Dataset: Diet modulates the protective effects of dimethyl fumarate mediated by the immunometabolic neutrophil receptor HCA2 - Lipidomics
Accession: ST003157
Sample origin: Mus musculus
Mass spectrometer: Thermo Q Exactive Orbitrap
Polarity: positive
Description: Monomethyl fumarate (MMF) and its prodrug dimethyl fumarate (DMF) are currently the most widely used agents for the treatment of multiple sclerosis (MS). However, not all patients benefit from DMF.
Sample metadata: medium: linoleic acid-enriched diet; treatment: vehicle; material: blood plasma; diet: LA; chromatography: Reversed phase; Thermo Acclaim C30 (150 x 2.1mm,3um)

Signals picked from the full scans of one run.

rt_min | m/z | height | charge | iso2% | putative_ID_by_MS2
1.20 | 738.442 | 8.3e7 | 2 | - |
1.20 | 716.429 | 6.7e7 | 2 | - |
1.20 | 760.455 | 6.5e7 | 2 | - |
1.20 | 782.467 | 6.1e7 | 2 | - |
1.20 | 694.416 | 6.0e7 | 2 | - |
1.20 | 650.390 | 4.5e7 | 2 | - |
1.20 | 804.481 | 4.0e7 | 2 | - |
1.20 | 672.403 | 3.9e7 | 2 | - |
1.20 | 826.493 | 3.2e7 | 2 | - |
1.20 | 628.377 | 3.1e7 | 2 | - |
1.20 | 848.506 | 2.6e7 | 2 | - |
1.20 | 870.519 | 2.3e7 | - | - |
1.20 | 557.676 | 2.2e7 | - | - |
1.20 | 584.352 | 1.8e7 | 2 | - |
1.23 | 762.932 | 2.6e7 | 2 | - |
1.23 | 740.920 | 2.4e7 | 2 | - |
1.23 | 696.893 | 2.2e7 | 2 | - |
1.23 | 770.919 | 2.1e7 | 2 | - |
1.26 | 795.409 | 8.1e7 | 2 | - |
1.26 | 839.435 | 7.3e7 | 2 | - |
1.26 | 861.448 | 6.2e7 | 2 | - |
1.26 | 663.332 | 4.1e7 | 2 | - |
1.26 | 869.434 | 2.6e7 | 2 | - |
1.26 | 949.500 | 2.1e7 | 2 | - |
1.26 | 715.345 | 2.0e7 | 2 | - |
1.26 | 748.906 | 1.9e7 | 2 | - |
1.29 | 817.422 | 1.0e8 | 2 | - |
1.29 | 751.383 | 9.5e7 | 2 | - |
1.29 | 743.396 | 8.7e7 | 2 | - |
1.29 | 773.396 | 8.5e7 | 2 | - |
1.29 | 787.422 | 8.3e7 | 2 | - |
1.29 | 729.370 | 7.9e7 | 2 | - |
1.29 | 765.409 | 7.3e7 | 2 | - |
1.29 | 707.358 | 6.8e7 | 2 | - |
1.29 | 699.371 | 6.8e7 | 2 | - |
1.29 | 721.384 | 6.8e7 | 2 | - |
1.29 | 831.448 | 6.3e7 | 2 | - |
1.29 | 809.435 | 6.2e7 | 2 | - |
1.29 | 883.460 | 6.2e7 | 2 | - |
1.29 | 685.345 | 5.1e7 | 2 | - |
1.29 | 677.358 | 4.8e7 | 2 | - |
1.29 | 853.461 | 4.6e7 | 2 | - |
1.29 | 875.474 | 4.0e7 | 2 | - |
1.29 | 825.409 | 3.9e7 | 2 | - |
1.29 | 781.383 | 3.7e7 | 2 | - |
1.29 | 927.487 | 3.7e7 | 2 | - |
1.29 | 897.487 | 3.6e7 | 2 | - |
1.29 | 905.473 | 3.5e7 | 2 | - |
1.29 | 655.345 | 3.4e7 | 2 | - |
1.29 | 847.422 | 3.1e7 | 2 | - |
1.29 | 759.370 | 3.1e7 | 2 | - |
1.29 | 803.396 | 2.9e7 | 2 | - |
1.29 | 641.319 | 2.2e7 | 2 | - |
1.29 | 919.500 | 2.1e7 | 2 | - |
1.29 | 633.332 | 2.0e7 | 2 | - |
1.29 | 737.358 | 2.0e7 | 2 | - |
1.29 | 1375.753 | 1.9e7 | 1 | 29 |
1.68 | 279.114 | 3.6e7 | 1 | 5 |
1.78 | 440.274 | 1.5e8 | 1 | 4 |
1.78 | 462.256 | 1.9e7 | 1 | 3 |
2.28 | 468.305 | 2.8e8 | 1 | 4 |
2.28 | 518.321 | 4.5e7 | 1 | 6 | LPC 18:3, C26H48NO7P [M+H]+
2.28 | 490.287 | 2.7e7 | 1 | 6 |
2.28 | 935.604 | 1.9e7 | 1 | 15 |
2.37 | 961.619 | 1.9e7 | 1 | 12 |
2.42 | 494.321 | 3.1e8 | 1 | 4 |
2.42 | 987.635 | 2.5e7 | 1 | - |
2.47 | 568.336 | 1.4e8 | 1 | 6 | LPC 22:6, C30H50NO7P [M+H]+
2.47 | 1013.651 | 4.6e7 | 1 | 16 |
2.47 | 1037.650 | 2.2e7 | 1 | - |
2.51 | 1087.665 | 3.2e7 | 1 | 22 |
2.56 | 544.337 | 4.1e8 | 1 | 6 |
2.60 | 1063.666 | 1.4e8 | 1 | 20 |
2.64 | 520.337 | 2.1e9 | 1 | 6 |
2.64 | 1039.666 | 4.2e8 | 1 | 19 |
2.64 | 502.326 | 5.7e7 | 1 | 4 |
2.70 | 1061.647 | 5.2e7 | 1 | - |
2.77 | 542.318 | 3.6e7 | 1 | - |
2.77 | 455.269 | 2.8e7 | 1 | - |
2.81 | 508.336 | 2.0e7 | 1 | - |
2.85 | 1015.663 | 1.9e7 | 1 | - |
2.90 | 546.351 | 3.2e8 | 1 | 5 |
2.90 | 570.351 | 1.3e8 | 1 | 7 | C30H53NO7P+
2.90 | 568.333 | 4.0e7 | 1 | - | C28H52NO7P [M+Na]+
2.95 | 518.318 | 8.5e7 | 1 | - | C24H50NNaO7P+
2.95 | 592.332 | 1.9e7 | 1 | - |
3.10 | 496.337 | 1.9e9 | 1 | 5 | C24H51NO7P+
3.10 | 991.666 | 4.3e8 | 1 | 18 | C48H101N2O14P2+
3.10 | 478.326 | 6.9e7 | 1 | - |
3.10 | 1013.648 | 4.2e7 | 1 | - | C48H100N2NaO14P2+
3.10 | 1042.685 | 2.1e7 | - | - |
3.19 | 1017.682 | 2.1e8 | 1 | 16 |
3.19 | 1039.663 | 2.6e7 | - | - |
3.19 | 1024.725 | 2.2e7 | 1 | - |
3.23 | 529.396 | 1.6e8 | 1 | 5 |
3.27 | 522.352 | 2.2e9 | 1 | 5 | C26H53NO7P+
3.27 | 1043.697 | 4.2e8 | 1 | 19 | C52H105N2O14P2+
3.27 | 504.341 | 5.5e7 | 1 | - |
3.27 | 1050.741 | 4.8e7 | 1 | 19 |
3.36 | 1065.678 | 5.4e7 | 1 | - | C52H104N2NaO14P2+
3.39 | 544.333 | 4.4e7 | 1 | - |
3.39 | 674.439 | 3.7e7 | 3 | - |
3.39 | 689.115 | 3.1e7 | 3 | - |
3.39 | 703.790 | 2.1e7 | 3 | - |
3.39 | 718.466 | 2.0e7 | 3 | - |
3.44 | 659.764 | 3.7e7 | 3 | - |
3.44 | 958.617 | 2.8e7 | 2 | - |
3.44 | 980.629 | 2.1e7 | 2 | - |
3.48 | 914.590 | 5.5e7 | 2 | - |
3.48 | 548.367 | 4.4e7 | 1 | - |
3.48 | 936.603 | 4.3e7 | 2 | - |
3.48 | 630.414 | 3.6e7 | 3 | - |
3.48 | 645.089 | 3.5e7 | 3 | - |
3.54 | 892.577 | 7.7e7 | 2 | - |
3.54 | 615.738 | 3.2e7 | 3 | - |
3.58 | 848.551 | 9.8e7 | 2 | - |
3.58 | 870.564 | 9.2e7 | 2 | - |
3.58 | 826.538 | 8.1e7 | 2 | - |
3.58 | 601.063 | 3.3e7 | 3 | - |
3.63 | 804.526 | 5.8e7 | 2 | - |
3.63 | 510.352 | 2.6e7 | 1 | - |
3.68 | 782.513 | 4.6e7 | 2 | - |
3.68 | 760.500 | 3.0e7 | 2 | - |
3.89 | 546.350 | 2.4e8 | 1 | 5 |
3.89 | 487.277 | 3.9e7 | 1 | - |
3.98 | 524.368 | 3.3e9 | 1 | 6 |
3.98 | 1047.729 | 6.4e8 | 1 | 20 | C52H109N2O14P2+
3.98 | 1069.710 | 1.1e8 | 1 | - | C52H108N2NaO14P2+
3.98 | 506.357 | 8.7e7 | 1 | 3 | C26H53NO6P+
3.98 | 1593.072 | 2.9e7 | 1 | 48 |
4.02 | 1073.744 | 2.3e7 | 1 | 21 |
4.02 | 524.326 | 1.9e7 | - | - |
4.06 | 550.383 | 6.6e7 | 1 | 6 | LPC 20:1, C28H56NO7P [M+H]+
4.08 | 1071.717 | 2.0e7 | 1 | - |
4.17 | 594.409 | 1.9e7 | 1 | 7 | C30H60NO8P [M+H]+
4.37 | 538.384 | 4.5e7 | 1 | 6 | LPC 19:0, C27H56NO7P [M+H]+
4.79 | 574.383 | 3.9e7 | 1 | 7 | C28H58NNaO7P+
4.81 | 622.442 | 1.2e8 | 1 | 7 | C32H65NO8P+
4.81 | 644.424 | 8.3e7 | 1 | 8 |
4.81 | 552.401 | 4.6e7 | 1 | 6 | LPC 20:0, C28H58NO7P [M+H]+
5.70 | 647.512 | 6.1e7 | 1 | 10 | SM 30:1;O2, C35H71N2O6P [M+H]+
5.74 | 672.457 | 6.1e7 | 1 | 8 | C34H68NNaO8P+
5.74 | 669.494 | 4.0e7 | 1 | 8 |
5.79 | 650.475 | 1.5e8 | 1 | 8 | C34H69NO8P+
5.84 | 675.676 | 4.9e7 | 1 | - |
5.84 | 338.341 | 4.1e7 | 1 | - | FA 22:1 amide, C22H43NO [M+H]+
5.94 | 676.490 | 1.8e7 | 1 | 9 | C36H71NO8P+
6.18 | 702.506 | 5.1e7 | 1 | 11 | C38H72NO8P [M+H]+
6.60 | 479.370 | 4.0e7 | 1 | 5 |
6.90 | 675.544 | 1.7e8 | 1 | 9 |
6.90 | 697.525 | 7.0e7 | 1 | 9 | C37H75N2NaO6P+
6.90 | 778.538 | 5.0e7 | 1 | - | PC 36:6, C44H76NO8P [M+H]+
7.00 | 700.488 | 9.0e7 | 1 | 9 |
7.04 | 678.507 | 5.0e8 | 1 | 9 | C36H72NO8P [M+H]+
7.04 | 854.568 | 3.7e7 | 1 | 17 | PC 42:10, C50H80NO8P [M+H]+
7.04 | 1372.794 | 2.1e7 | 1 | 35 |
7.10 | 804.552 | 2.9e7 | 1 | - | C46H79NO8P+
7.15 | 704.521 | 3.0e8 | 1 | 10 | C38H75NO8P+
7.15 | 701.558 | 1.4e8 | 1 | 10 | C39H77N2O6P [M+H]+
7.15 | 726.503 | 5.4e7 | 1 | 11 | C38H74NNaO8P+
7.15 | 723.540 | 3.9e7 | 1 | 10 | C39H77N2NaO6P+
7.24 | 754.537 | 2.8e8 | 1 | 12 |
7.24 | 776.519 | 4.9e7 | 1 | - |
7.38 | 830.568 | 1.3e8 | 1 | 15 |
7.38 | 608.464 | 2.5e7 | 1 | 8 | LPC 24:0, C32H66NO7P [M+H]+
7.38 | 852.550 | 1.8e7 | 1 | - |
7.48 | 730.538 | 1.1e9 | 1 | 12 | C40H77NO8P+
7.48 | 752.518 | 1.4e8 | 1 | - | C40H76NNaO8P+
7.48 | 1460.067 | 3.9e7 | 1 | 42 |
7.48 | 1482.048 | 3.2e7 | 1 | 51 |
7.60 | 804.552 | 2.9e7 | 1 | - |
7.64 | 756.553 | 4.5e8 | 1 | 12 |
7.64 | 689.558 | 8.4e7 | 1 | 10 |
7.64 | 778.534 | 5.7e7 | 1 | - | C42H78NNaO8P+
7.70 | 806.568 | 4.1e8 | 1 | 14 | PC 38:6, C46H80NO8P [M+H]+
7.70 | 828.549 | 5.9e7 | 1 | - | C46H80NO8P [M+Na]+
7.86 | 780.553 | 1.8e8 | 1 | - |
7.86 | 599.502 | 8.0e7 | 1 | 10 |
7.86 | 876.558 | 3.9e7 | 1 | - |
7.86 | 719.569 | 2.2e7 | 1 | - |
7.91 | 718.537 | 2.0e7 | 1 | 9 |
7.95 | 782.569 | 1.1e9 | 1 | 14 |
7.95 | 1564.128 | 3.4e7 | 1 | 48 |
7.95 | 1586.110 | 1.8e7 | 1 | 75 |
8.02 | 804.550 | 1.6e8 | 1 | - |
8.02 | 856.584 | 4.9e7 | 1 | 16 | C50H83NO8P+
8.02 | 768.554 | 2.4e7 | 1 | - |
8.07 | 507.402 | 3.6e7 | 1 | - |
8.07 | 575.503 | 2.6e7 | 1 | 8 |
8.23 | 778.535 | 6.6e7 | 1 | - | C42H78NNaO8P+
8.29 | 756.554 | 4.0e8 | 1 | 13 | PC 34:3, C42H78NO8P [M+H]+
8.29 | 744.554 | 8.6e7 | 1 | 12 | C41H78NO8P [M+H]+
8.29 | 1194.817 | 6.7e7 | 1 | 33 |
8.39 | 806.569 | 2.8e9 | 1 | 17 |
8.39 | 1612.128 | 1.8e8 | 1 | 64 |
8.39 | 828.549 | 7.2e7 | 1 | 23 |
8.39 | 770.568 | 3.2e7 | 1 | 13 | C43H81NO8P+
8.39 | 1531.116 | 2.7e7 | 1 | 54 |
8.39 | 1562.112 | 2.4e7 | 1 | - |
8.39 | 1634.110 | 2.4e7 | 1 | 82 |
8.46 | 703.574 | 1.3e9 | 1 | 11 |
8.46 | 1509.134 | 1.3e8 | 1 | 52 |
8.46 | 725.555 | 4.1e7 | 1 | 11 |
8.46 | 1406.139 | 3.6e7 | 1 | 42 |
8.46 | 1638.143 | 3.5e7 | 1 | 55 |
8.52 | 832.583 | 5.4e8 | 1 | 16 | PC 40:7, C48H82NO8P [M+H]+
8.52 | 1512.096 | 5.6e7 | 1 | - |
8.52 | 1409.100 | 2.6e7 | 1 | 41 |
8.52 | 776.578 | 2.5e7 | 1 | 13 |
8.52 | 802.595 | 2.2e7 | 1 | - | C44H85NO9P+
8.59 | 706.537 | 8.4e8 | 1 | 10 | C38H77NO8P+
8.59 | 1538.111 | 3.7e7 | 1 | - |
8.59 | 728.519 | 2.8e7 | 1 | - |
8.59 | 599.502 | 1.9e7 | 1 | - |
8.65 | 738.645 | 2.5e8 | 1 | 12 |
8.65 | 1438.082 | 6.4e7 | 1 | 44 |
8.70 | 732.553 | 2.9e9 | 1 | 11 |
8.70 | 1464.098 | 2.5e8 | 1 | 42 |
8.70 | 754.534 | 9.7e7 | 1 | - |
8.70 | 1488.093 | 2.3e7 | 1 | - |
8.76 | 1514.113 | 3.1e8 | 1 | - |
8.76 | 1490.113 | 3.5e7 | - | - |
8.76 | 729.590 | 2.3e7 | 1 | - | C41H82N2O6P+
8.83 | 782.569 | 5.3e9 | 1 | - |
8.83 | 1564.129 | 5.7e8 | 1 | 51 |
8.83 | 804.549 | 5.5e7 | 1 | - |
8.83 | 786.578 | 2.3e7 | - | - |
8.83 | 764.522 | 2.1e7 | 1 | - | C43H75NO8P+
8.89 | 1590.144 | 1.7e8 | 1 | 50 |
8.89 | 570.546 | 4.4e7 | 1 | - |
8.89 | 1524.121 | 1.9e7 | - | - |
8.95 | 808.583 | 1.4e9 | 1 | 15 |
8.95 | 1616.159 | 3.4e7 | 1 | - |
8.95 | 830.565 | 2.1e7 | - | - |
9.02 | 1540.128 | 1.6e8 | 1 | - |
9.02 | 1567.144 | 1.1e8 | - | - |
9.02 | 1491.118 | 2.8e7 | 1 | 15 |
9.07 | 758.569 | 8.6e9 | 1 | 12 | C42H81NO8P+
9.13 | 1516.131 | 2.7e9 | 1 | 47 |
9.13 | 1538.110 | 3.1e7 | 1 | - |
9.13 | 1543.590 | 2.8e7 | 1 | 21 |
9.20 | 1542.145 | 1.0e9 | 1 | 47 |
9.20 | 780.550 | 1.1e8 | 1 | - | C42H80NO8P [M+Na]+
9.20 | 1551.620 | 2.2e7 | 1 | 47 |
9.20 | 784.525 | 1.9e7 | - | - |
9.26 | 784.584 | 3.4e9 | 1 | 13 |
9.26 | 1568.160 | 2.7e8 | 1 | 47 |
9.26 | 806.566 | 1.1e8 | 1 | - | C46H80NO8P [M+H]+
9.26 | 740.523 | 6.5e7 | 1 | 11 | PE 36:4, C41H74NO8P [M+H]+
9.26 | 1498.084 | 3.7e7 | 1 | - |
9.26 | 1524.099 | 3.6e7 | 1 | 42 |
9.26 | 1564.126 | 3.6e7 | 1 | - |
9.26 | 599.502 | 2.5e7 | - | - |
9.26 | 770.568 | 2.3e7 | 1 | 12 | C43H80NO8P [M+H]+
9.32 | 820.583 | 2.6e7 | 1 | 16 | C47H82NO8P [M+H]+
9.32 | 854.574 | 2.5e7 | - | - |
9.32 | 832.584 | 2.2e7 | 1 | - | PC 40:7, C48H82NO8P [M+H]+
9.39 | 577.519 | 7.7e7 | 1 | - | C37H69O4+
9.39 | 766.537 | 3.0e7 | 1 | - | C43H77NO8P+
9.45 | 720.554 | 2.0e7 | 1 | - | C39H79NO8P+
9.50 | 753.613 | 1.8e9 | 1 | 11 |
9.50 | 1506.218 | 6.2e7 | 1 | 40 |
9.50 | 1511.174 | 5.3e7 | 1 | 46 |
9.50 | 775.595 | 2.8e7 | 1 | - |
9.50 | 830.565 | 2.7e7 | 1 | - |
9.50 | 575.502 | 2.1e7 | 1 | - | C37H68O5 [M+H-H2O]+
9.55 | 808.584 | 1.8e9 | 1 | - |
9.55 | 1592.161 | 2.2e8 | 1 | 69 |
9.55 | 1537.190 | 1.9e8 | 1 | 45 |
9.55 | 1561.189 | 1.2e8 | 1 | 54 |
9.55 | 752.607 | 1.1e8 | - | - |
9.55 | 1616.160 | 7.6e7 | 1 | - |
9.55 | 792.589 | 4.3e7 | 1 | 13 | PC O-38:6, C46H82NO7P [M+H]+
9.55 | 716.522 | 3.1e7 | 1 | - | C39H75NO8P+
9.55 | 1640.166 | 2.1e7 | 1 | - |
9.62 | 627.534 | 3.0e8 | 1 | 11 |
9.62 | 746.570 | 2.2e8 | 1 | 12 | C41H81NO8P+
9.62 | 1568.161 | 2.2e8 | 1 | 48 |
9.62 | 904.590 | 1.2e8 | 1 | 14 |
9.62 | 1671.140 | 5.2e7 | 1 | 58 |
9.62 | 887.563 | 4.4e7 | 1 | 17 |
9.62 | 1530.146 | 3.0e7 | 1 | 42 |
9.62 | 1695.138 | 2.9e7 | 1 | 64 |
9.62 | 1642.176 | 2.8e7 | 1 | 70 |
9.62 | 818.603 | 2.6e7 | 1 | 14 | PC O-40:7, C48H84NO7P [M+H]+
9.69 | 834.599 | 3.8e8 | 1 | 16 | C48H84NO8P [M+H]+
9.69 | 766.575 | 7.4e7 | 1 | - | C44H81NO7P+
9.75 | 692.559 | 3.1e7 | 1 | - | C38H79NO7P+
9.86 | 796.584 | 9.3e7 | 1 | - | C45H83NO8P+
9.86 | 603.535 | 3.9e7 | 1 | 10 |
9.92 | 832.582 | 4.1e7 | 1 | - | C46H84NO8P [M+Na]+
9.97 | 663.454 | 7.4e8 | 1 | 11 |
9.97 | 1342.928 | 2.6e8 | 1 | 44 |
9.97 | 607.391 | 1.3e8 | 1 | 9 |
9.97 | 680.480 | 1.1e8 | 1 | 12 |
9.97 | 685.435 | 8.2e7 | 1 | 11 |
9.97 | 551.329 | 4.1e7 | 1 | - |
9.97 | 1197.881 | 3.8e7 | - | - |
9.97 | 718.575 | 2.3e7 | 1 | 14 | PC O-32:1, C40H80NO7P [M+H]+
9.97 | 495.266 | 2.2e7 | 1 | - |
9.97 | 766.539 | 2.2e7 | 1 | 23 | C43H77NO8P+
10.07 | 768.591 | 3.0e8 | 1 | 13 |
10.07 | 790.572 | 4.2e7 | 1 | - |
10.07 | 794.568 | 3.7e7 | 1 | - |
10.07 | 742.575 | 3.4e7 | 1 | - |
10.13 | 772.586 | 3.4e8 | 1 | 13 | C43H82NO8P [M+H]+
10.13 | 794.605 | 2.5e8 | 1 | 13 | C46H84NO7P [M+H]+
10.13 | 798.599 | 4.5e7 | 1 | 16 | C45H85NO8P+
10.13 | 816.587 | 2.2e7 | 1 | - |
10.18 | 1568.162 | 9.8e7 | 1 | 52 |
10.18 | 806.567 | 9.1e7 | 1 | - |
10.18 | 1556.164 | 3.0e7 | 1 | 46 |
10.18 | 1578.185 | 2.3e7 | 1 | 58 |
10.18 | 1590.143 | 1.9e7 | 1 | 71 |
10.18 | 1552.170 | 1.8e7 | 1 | 51 |
10.25 | 784.586 | 1.8e9 | 1 | - |
10.31 | 1618.177 | 9.9e7 | 1 | 56 |
10.31 | 856.581 | 7.3e7 | 1 | 16 |
10.31 | 1644.193 | 4.8e7 | 1 | 56 |
10.31 | 860.615 | 3.6e7 | 1 | 17 |
10.36 | 834.601 | 2.5e9 | 1 | 16 | C48H84NO8P [M+H]+
10.36 | 731.606 | 1.1e8 | 1 | - | SM 36:1;O2, C41H83N2O6P [M+H]+
10.36 | 744.590 | 8.0e7 | 1 | 11 |
10.42 | 734.570 | 9.1e8 | 1 | 11 |
10.42 | 1594.177 | 1.4e8 | 1 | 52 |
10.42 | 1544.157 | 3.7e7 | 1 | - |
10.42 | 629.550 | 1.9e7 | 1 | - |
10.49 | 1494.146 | 9.7e7 | 1 | 46 |
10.49 | 783.569 | 2.9e7 | - | - |
10.55 | 760.585 | 8.1e9 | 1 | 13 | PC 34:1, C42H82NO8P [M+H]+
10.55 | 1520.163 | 1.4e9 | 1 | 47 |
10.55 | 2279.737 | 2.8e7 | 1 | - |
10.55 | 1900.449 | 2.5e7 | 1 | - |
10.55 | 1900.953 | 2.4e7 | - | - |
10.55 | 2280.240 | 2.1e7 | 2 | - |
10.61 | 1542.143 | 2.4e7 | 1 | - |
10.66 | 1546.177 | 3.1e8 | 1 | 49 |
10.66 | 782.565 | 5.9e7 | - | - | C42H82NNaO8P+
10.77 | 1570.178 | 3.0e8 | 1 | - |
10.77 | 836.614 | 8.6e7 | 1 | 17 |
10.77 | 684.203 | 2.0e7 | 1 | 52 |
10.83 | 810.601 | 5.7e9 | 1 | 15 | PC 38:4, C46H84NO8P [M+H]+
10.83 | 1620.193 | 5.2e8 | 1 | 57 |
10.83 | 1596.192 | 1.9e8 | 1 | - |
10.83 | 794.605 | 2.1e7 | 1 | - | C46H84NO7P [M+H]+
10.92 | 832.580 | 7.7e7 | 1 | - | C46H84NO8P [M+Na]+
10.92 | 1642.174 | 3.0e7 | 1 | 69 |
10.98 | 1618.174 | 2.2e7 | 1 | - |
11.04 | 1598.201 | 1.3e8 | 1 | 30 |
11.04 | 814.616 | 3.7e7 | - | - |
11.09 | 1572.195 | 1.6e9 | 1 | 52 |
11.09 | 786.526 | 5.3e7 | 1 | 16 |
11.09 | 786.542 | 4.1e7 | 1 | 21 |
11.09 | 629.550 | 3.7e7 | 1 | - |
11.09 | 1675.170 | 3.2e7 | 1 | 55 |
11.09 | 786.504 | 2.1e7 | 1 | - |
11.15 | 786.601 | 9.1e9 | 1 | 13 | PC 36:2, C44H84NO8P [M+H]+
11.15 | 2357.788 | 3.2e7 | 1 | - |
11.15 | 2358.286 | 2.1e7 | 2 | - |
11.31 | 768.555 | 1.1e8 | 1 | 13 |
11.31 | 1554.147 | 7.7e7 | 1 | 51 |
11.31 | 1594.176 | 3.9e7 | 1 | - |
11.31 | 627.534 | 3.7e7 | 1 | - |
11.37 | 605.550 | 4.2e7 | 1 | 8 | C39H73O4+
11.37 | 798.599 | 3.1e7 | 1 | - | C45H85NO8P+
11.49 | 808.582 | 1.2e8 | 1 | - |
11.49 | 848.616 | 1.8e7 | 1 | 15 | C49H87NO8P+
11.59 | 796.621 | 4.7e7 | 1 | 12 |
11.59 | 822.636 | 2.5e7 | 1 | - | PC O-40:5, C48H88NO7P [M+H]+
11.65 | 836.615 | 1.9e9 | 1 | 17 |
11.65 | 744.554 | 9.3e7 | 1 | 13 |
11.65 | 1672.222 | 6.3e7 | 1 | 62 |
11.65 | 858.597 | 5.5e7 | 1 | - |
11.65 | 1622.208 | 4.9e7 | 1 | - |
11.65 | 1598.209 | 4.4e7 | 1 | 53 |
11.65 | 603.534 | 3.7e7 | 1 | - |
11.65 | 862.631 | 3.6e7 | 1 | 17 | C50H88NO8P [M+H]+
11.65 | 1580.161 | 2.5e7 | 1 | 49 |
11.65 | 744.590 | 2.1e7 | 1 | - |
11.69 | 812.617 | 2.9e9 | 1 | 15 | C46H86NO8P [M+H]+
11.69 | 774.601 | 2.6e8 | 1 | 13 |
11.69 | 1648.224 | 1.7e8 | 1 | 57 |
11.69 | 1624.224 | 1.6e8 | 1 | 51 |
11.69 | 1556.162 | 3.1e7 | 1 | 45 |
11.69 | 1586.210 | 2.2e7 | 1 | 52 |
11.69 | 820.621 | 1.9e7 | 1 | - |
11.83 | 1646.206 | 2.9e7 | 1 | - |
11.88 | 720.591 | 6.7e7 | 1 | 11 |
11.99 | 746.607 | 1.7e8 | 1 | 12 |
12.04 | 824.616 | 7.3e7 | 1 | - | C47H86NO8P [M+H]+
12.10 | 768.589 | 2.4e7 | 1 | - |
12.14 | 808.584 | 2.1e7 | - | - |
12.20 | 589.481 | 6.6e7 | 1 | 8 |
12.20 | 772.622 | 2.4e7 | 1 | - | PC O-36:2, C44H86NO7P [M+H]+
12.30 | 822.598 | 5.8e7 | 1 | - |
12.30 | 818.603 | 1.8e7 | 1 | - |
12.36 | 800.618 | 3.7e8 | 1 | 14 | C45H86NO8P [M+H]+
12.36 | 838.631 | 2.7e8 | 1 | 16 |
12.36 | 796.623 | 1.0e8 | 1 | 13 |
12.36 | 860.613 | 3.4e7 | 1 | - |
